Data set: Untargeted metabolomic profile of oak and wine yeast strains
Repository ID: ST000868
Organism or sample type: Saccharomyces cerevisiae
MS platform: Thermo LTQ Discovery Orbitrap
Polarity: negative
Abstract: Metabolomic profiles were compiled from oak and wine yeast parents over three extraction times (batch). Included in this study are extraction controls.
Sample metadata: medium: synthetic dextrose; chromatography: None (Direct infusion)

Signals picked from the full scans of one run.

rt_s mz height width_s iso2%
3 164.033 9.8e4 4 -
4 655.499 2.8e5 3 -
4 656.127 5.5e5 5 -
4 72.877 4.1e4 4 -
5 338.988 5.2e4 2 -
5 164.041 4.1e4 3 -
5 163.973 6.9e4 5 -
5 699.723 3.7e4 5 -
5 775.464 3.6e4 10 -
5 326.541 3.0e4 3 -
6 655.612 2.8e5 5 -
6 326.591 2.1e5 8 -
6 314.864 1.8e5 4 -
6 299.006 3.9e4 11 -
6 194.947 3.7e4 3 -
6 655.698 3.8e5 5 -
6 163.923 1.1e5 3 -
6 163.913 8.3e4 4 -
6 72.836 7.9e4 5 -
6 72.856 6.4e4 2 -
6 72.854 5.9e4 4 -
6 163.895 5.8e4 4 -
6 163.889 5.6e4 3 -
6 72.842 4.8e4 4 -
6 72.834 4.8e4 4 -
6 72.864 4.0e4 3 -
6 316.861 3.9e4 4 -
6 72.818 3.1e4 3 -
7 96.960 1.0e7 3 -
7 79.958 1.2e6 3 -
7 655.734 1.5e5 3 -
7 655.753 2.9e5 4 -
7 655.920 2.8e5 3 -
7 655.776 2.1e5 5 -
7 655.631 2.1e5 3 -
7 325.184 1.4e5 10 -
7 271.228 9.5e4 6 -
7 72.858 6.9e4 4 -
7 306.076 6.3e4 13 -
7 72.848 6.0e4 3 -
7 265.148 5.5e4 8 -
8 227.202 1.5e6 8 -
8 216.909 6.2e5 7 -
8 98.956 6.1e5 9 -
8 89.025 5.3e5 12 -
8 330.850 3.9e5 6 -
8 655.867 2.6e5 4 -
8 59.014 1.7e5 15 -
8 78.959 1.6e5 14 -
8 253.217 1.5e5 7 -
8 97.960 1.1e5 8 -
8 234.883 1.0e5 8 -
8 171.139 9.7e4 7 -
8 326.561 7.8e4 7 -
8 218.905 6.2e4 10 -
8 450.797 5.1e4 3 -
8 196.460 4.2e4 10 -
8 96.960 1.5e7 2 -
8 194.928 3.1e6 7 -
8 196.923 1.9e5 8 -
8 119.035 1.8e5 14 -
8 281.248 1.7e5 8 -
8 98.965 1.3e5 7 -
8 370.803 1.2e5 8 -
8 164.002 1.0e5 3 -
8 297.153 8.9e4 9 -
8 102.056 8.8e4 7 -
8 164.041 7.9e4 8 -
8 428.817 7.2e4 3 -
8 332.847 6.9e4 7 -
8 339.200 6.0e4 6 -
8 215.033 6.0e4 11 -
8 199.170 5.8e4 8 -
8 292.895 5.2e4 6 -
8 314.877 5.0e4 7 -
8 116.072 4.3e4 4 -
8 195.927 4.2e4 5 -
8 299.259 4.2e4 7 -
8 72.881 4.2e4 2 -
8 236.056 3.8e4 2 -
9 352.833 1.9e5 8 -
9 72.904 6.4e4 20 -
9 131.035 6.4e4 13 -
9 96.960 1.5e7 7 -
9 232.883 2.9e6 9 -
9 656.284 3.7e5 4 -
9 311.168 2.2e5 9 -
9 466.773 1.2e5 6 -
9 87.009 1.2e5 15 -
9 91.040 1.1e5 11 -
9 488.755 7.3e4 9 -
9 506.726 5.2e4 3 -
10 326.605 2.2e5 3 -
10 656.567 1.6e5 2 -
10 234.878 1.5e5 9 -
10 656.695 1.5e5 5 -
10 504.728 1.2e5 6 -
10 72.944 5.9e4 5 -
10 699.706 5.4e4 2 -
10 72.933 5.1e4 3 -
10 72.936 4.7e4 3 -
10 72.959 4.4e4 3 -
10 326.550 3.8e4 4 -
10 656.344 2.8e5 4 -
10 81.953 7.4e4 7 -
10 72.946 4.1e4 5 -
10 321.168 3.3e4 5 -
11 368.807 5.5e5 8 -
11 326.572 1.5e5 3 -
11 656.737 1.3e5 4 -
11 164.092 1.2e5 3 -
11 72.942 5.8e4 3 -
11 164.085 5.7e4 3 -
11 72.937 4.9e4 3 -
11 233.883 4.4e4 8 -
11 72.957 4.2e4 2 -
11 72.934 2.6e4 4 -
11 656.066 1.9e5 3 -
11 656.455 1.6e5 4 -
11 164.097 8.3e4 3 -
11 72.931 6.8e4 2 -
11 72.928 6.3e4 4 -
11 72.926 5.0e4 4 -
11 59.050 3.0e4 3 -
11 72.967 2.1e4 2 -
12 655.989 2.3e5 3 -
12 164.062 1.2e5 7 -
12 164.065 8.3e4 5 -
12 130.088 3.7e4 8 -
12 115.040 3.0e4 8 -
12 656.138 3.5e5 13 -
12 656.031 2.0e5 5 -
12 450.902 1.8e5 9 -
12 656.048 3.3e5 10 -
12 134.916 1.7e5 14 -
12 164.010 1.5e5 2 -
12 163.954 6.4e4 4 -
12 281.969 2.8e4 5 -
13 194.937 6.9e5 6 -
13 179.056 6.3e5 16 -
13 655.694 4.0e5 2 -
13 655.593 3.5e5 3 -
13 655.404 3.4e5 1 -
13 71.014 2.8e5 16 -
13 495.042 2.3e5 12 -
13 224.948 1.8e5 9 -
13 143.035 1.6e5 17 -
13 206.937 1.4e5 10 -
13 163.921 6.2e4 5 -
13 72.859 4.9e4 3 -
13 360.122 3.5e4 8 -
13 114.028 3.1e4 10 -
13 81.644 2.8e4 4 -
13 96.960 8.6e6 4 -
13 277.023 5.6e5 6 -
13 655.673 2.3e5 2 -
13 131.083 1.0e5 19 -
13 254.958 1.0e5 7 -
13 163.949 9.9e4 3 -
13 163.963 7.4e4 2 -
13 655.430 7.2e4 4 -
13 72.872 6.3e4 3 -
13 132.030 5.8e4 6 -
13 272.056 5.7e4 4 -
13 72.866 5.4e4 2 -
13 163.930 5.1e4 3 -
13 452.899 4.8e4 4 -
13 196.932 4.6e4 4 -
13 280.985 4.0e4 8 -
14 655.819 3.0e5 3 -
14 655.537 1.5e5 2 -
14 270.839 1.3e5 9 -
14 72.862 7.8e4 3 -
14 163.943 6.1e4 3 -
14 216.919 6.1e4 8 -
14 406.763 5.4e4 6 -
14 434.928 5.3e4 9 -
14 72.875 4.8e4 4 -
14 72.869 4.8e4 8 -
14 149.046 4.0e4 7 -
14 310.011 3.3e4 7 -
14 232.893 3.2e5 9 -
14 314.979 2.6e5 11 -
14 146.046 2.4e5 13 -
14 174.089 8.9e4 16 -
14 656.832 7.5e4 3 -
14 180.060 5.5e4 8 -
14 308.795 5.0e4 2 -
14 338.988 4.0e4 7 -
14 336.961 3.0e4 3 -
14 326.614 3.0e4 4 -
15 656.244 3.4e5 3 -
15 656.422 3.4e5 4 -
15 326.585 2.0e5 8 -
15 164.047 1.0e5 11 -
15 164.053 7.4e4 2 -
15 72.932 6.3e4 10 -
15 319.925 2.6e4 5 -
15 164.020 1.2e5 4 -
15 163.967 6.0e4 5 -
15 195.695 5.5e4 4 -
15 495.057 2.8e4 5 -
15 116.072 2.7e4 4 -
16 277.033 5.3e5 7 -
16 156.991 1.3e5 9 -
16 168.991 1.1e5 10 -
16 217.012 1.1e5 5 -
16 194.947 1.0e5 11 -
16 164.106 9.3e4 3 -
16 397.075 8.5e4 7 -
16 352.936 6.4e4 9 -
16 293.179 6.1e4 8 -
16 72.929 5.1e4 5 -
16 656.990 3.7e4 5 -
16 359.119 3.3e5 9 -
16 326.577 2.1e5 9 -
16 72.888 8.7e4 3 -
16 72.909 6.7e4 3 -
16 244.893 6.6e4 3 -
16 395.247 5.6e4 3 -
16 270.849 5.0e4 12 -
16 337.054 3.2e4 5 -
17 656.001 3.1e5 5 -
17 163.946 8.8e4 5 -
17 325.125 7.0e4 6 -
17 656.194 6.2e5 4 -
17 656.068 2.1e5 4 -
17 164.066 1.4e5 6 -
17 164.032 9.2e4 9 -
17 72.916 7.8e4 5 -
17 337.205 4.5e4 12 -
17 334.925 3.0e4 7 -
18 145.062 4.0e5 16 -
18 366.109 1.3e5 7 -
18 163.958 9.5e4 3 -
18 164.016 9.0e4 5 -
18 163.912 5.9e4 3 -
18 307.084 5.4e4 6 -
18 532.996 5.1e4 5 -
18 184.002 4.9e4 10 -
18 232.902 4.8e4 11 -
18 72.924 4.7e4 9 -
18 308.198 2.5e4 3 -
18 163.993 9.1e4 3 -
18 247.063 5.8e4 7 -
19 656.168 4.1e5 7 -
19 656.498 2.1e5 4 -
19 164.082 9.8e4 3 -
19 164.038 8.1e4 6 -
19 72.940 6.8e4 6 -
19 195.693 6.7e4 8 -
19 206.947 3.2e4 8 -
19 183.018 3.0e4 3 -
19 81.645 2.7e4 6 -
19 367.105 5.5e5 7 -
19 326.559 1.6e5 4 -
19 163.979 1.0e5 9 -
19 72.934 4.9e4 3 -
19 187.042 4.1e4 6 -
19 254.968 3.5e4 9 -
19 196.415 2.7e4 3 -
20 656.383 3.3e5 3 -
20 164.095 1.0e5 6 -
20 164.101 7.4e4 3 -
20 164.127 5.1e4 8 -
20 72.959 4.8e4 2 -
20 72.941 4.1e4 3 -
20 157.064 1.4e5 14 -
20 164.005 1.1e5 7 -
20 170.970 3.1e4 8 -
20 87.316 3.1e4 26 -
20 655.340 2.6e4 3 -
21 72.883 7.3e4 5 -
21 72.935 4.3e4 3 -
21 321.198 3.4e4 7 -
21 173.104 2.7e4 3 -
21 656.669 2.2e5 4 -
21 159.007 1.9e5 10 -
21 656.814 1.1e5 3 -
21 158.970 7.7e4 11 -
21 656.848 6.1e4 2 -
21 164.140 6.1e4 3 -
21 72.951 5.8e4 5 -
21 272.837 5.3e4 10 -
21 196.962 5.3e4 10 -
21 164.148 5.2e4 7 -
21 157.123 4.9e4 12 -
21 72.954 4.1e4 3 -
22 656.323 5.1e5 4 -
22 656.419 2.8e5 3 -
22 656.460 2.1e5 3 -
22 326.583 1.4e5 3 -
22 164.077 1.2e5 3 -
22 164.118 8.7e4 3 -
22 72.925 8.4e4 8 -
22 154.916 5.9e4 9 -
22 164.130 4.3e4 4 -
22 164.062 9.4e4 3 -
22 163.975 9.1e4 18 -
22 72.897 7.9e4 7 -
23 326.567 2.2e5 3 -
23 163.943 1.1e5 2 -
23 198.905 1.1e5 11 -
23 655.554 9.8e4 2 -
23 116.960 8.0e4 11 -
23 336.817 6.1e4 8 -
23 115.077 4.4e4 19 -
23 72.829 2.7e4 3 -
23 236.861 2.4e5 8 -
23 163.994 8.1e4 9 -
23 72.866 7.8e4 5 -
23 163.967 7.2e4 2 -
23 272.828 5.0e4 7 -
23 190.883 4.2e4 10 -
23 163.894 3.1e4 3 -
24 655.847 3.4e5 5 -
24 655.777 2.5e5 5 -
24 220.887 1.2e5 10 -
24 115.017 1.0e5 12 -
24 160.949 6.5e4 15 -
24 655.734 5.3e5 1 -
24 163.935 9.1e4 8 -
24 655.378 9.0e4 4 -
24 163.920 8.8e4 3 -
24 163.925 8.4e4 7 -
24 72.856 7.3e4 3 -
24 163.980 6.5e4 5 -
24 163.930 6.3e4 5 -
24 72.853 4.9e4 3 -
24 238.859 4.7e4 10 -
24 163.900 4.6e4 3 -
24 72.868 4.6e4 7 -
24 72.852 4.2e4 4 -
24 72.854 3.8e4 4 -
24 419.522 3.6e4 9 -
25 656.270 3.0e5 1 -
25 656.305 2.1e5 8 -
25 97.030 3.7e4 12 -
25 320.843 3.6e4 4 -
25 655.982 3.0e5 4 -
25 164.034 1.1e5 6 -
25 164.027 9.9e4 4 -
25 72.903 8.2e4 12 -
25 164.013 7.7e4 20 -
25 326.543 5.2e4 5 -
25 182.932 5.0e4 11 -
25 104.044 4.1e4 7 -
25 81.643 3.3e4 3 -
26 655.603 1.6e5 2 -
26 655.428 5.9e4 6 -
26 655.219 4.9e4 4 -
26 163.915 4.4e4 4 -
26 91.040 3.4e4 4 -
26 256.854 3.4e4 3 -
26 656.006 3.4e5 6 -
26 655.882 3.3e5 5 -
26 655.765 2.2e5 5 -
26 164.022 8.8e4 6 -
26 163.949 8.4e4 1 -
26 163.997 6.1e4 3 -
26 327.301 4.8e4 8 -
26 180.989 4.5e4 15 -
26 234.882 3.6e4 6 -
27 72.916 6.6e4 13 -
27 93.035 3.0e4 6 -
27 656.485 3.0e5 4 -
27 164.113 9.4e4 3 -
27 326.579 2.0e5 2 -
28 656.524 1.7e5 4 -
28 656.581 1.6e5 2 -
28 656.713 1.3e5 3 -
28 656.648 1.1e5 3 -
28 164.063 1.0e5 4 -
28 656.672 9.0e4 3 -
28 656.621 8.6e4 4 -
28 164.090 7.3e4 2 -
28 164.119 6.3e4 3 -
28 72.939 5.7e4 3 -
28 72.921 5.6e4 15 -
28 72.942 3.3e4 2 -
28 164.030 1.0e5 2 -
28 656.830 9.0e4 2 -
28 656.743 8.7e4 3 -
28 72.902 7.5e4 12 -
28 164.099 6.5e4 3 -
28 72.937 4.0e4 3 -
28 164.165 3.4e4 4 -
28 72.967 1.9e4 9 -
29 656.563 1.0e5 3 -
29 72.914 6.6e4 4 -
29 164.004 1.4e5 2 -
29 655.642 1.1e5 4 -
29 679.560 5.1e4 4 -
29 72.845 3.6e4 6 -
29 72.838 2.5e4 4 -
30 655.935 2.4e5 3 -
30 164.036 9.7e4 4 -
30 164.056 9.0e4 12 -
30 164.040 8.1e4 9 -
30 419.518 3.1e4 3 -
